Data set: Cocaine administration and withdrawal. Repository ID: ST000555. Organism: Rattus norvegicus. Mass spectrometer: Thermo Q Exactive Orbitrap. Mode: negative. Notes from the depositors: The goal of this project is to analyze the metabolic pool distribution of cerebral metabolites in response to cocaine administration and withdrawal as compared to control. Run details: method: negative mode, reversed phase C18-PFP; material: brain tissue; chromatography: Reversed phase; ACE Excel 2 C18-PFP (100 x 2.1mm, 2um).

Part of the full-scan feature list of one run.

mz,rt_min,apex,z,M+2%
281.2,4.91,1.4e4,1,-
380.1,4.91,8.3e3,-,-
796.9,4.91,6.6e3,-,-
448.3,4.91,6.3e3,-,-
311.2,4.92,2.4e4,1,-
183.1,4.92,1.6e4,-,-
950.6,4.92,8.7e3,-,-
433.3,4.92,8.0e3,-,-
848.0,4.93,1.7e4,-,-
535.4,4.93,1.3e4,-,-
921.2,4.93,7.8e3,-,-
347.0,4.93,7.4e3,-,-
483.3,4.93,7.2e3,-,-
932.0,4.93,7.1e3,-,-
376.3,4.93,4.6e4,1,13
297.2,4.93,2.2e4,-,-
848.7,4.93,9.7e3,-,-
299.2,4.93,7.8e3,-,-
390.3,4.93,7.3e3,-,-
565.3,4.93,6.9e3,1,-
292.3,4.93,6.4e3,-,-
964.7,4.93,6.2e3,-,-
250.2,4.94,2.2e4,-,-
904.3,4.94,8.8e3,-,-
444.2,4.94,8.1e3,-,-
253.2,4.95,1.7e4,1,-
487.4,4.95,1.2e4,-,-
488.3,4.95,8.0e3,-,-
339.3,4.96,2.9e4,1,-
319.3,4.96,2.4e4,-,-
207.2,4.96,1.4e4,-,-
454.4,4.96,8.4e3,-,-
272.6,4.96,6.4e3,-,-
449.2,4.97,4.1e4,1,19
399.2,4.97,1.8e4,-,-
309.2,4.97,1.1e4,-,-
389.2,4.97,1.1e4,-,-
380.2,4.97,1.0e4,-,-
344.3,4.97,9.4e3,-,-
765.2,4.97,8.7e3,-,-
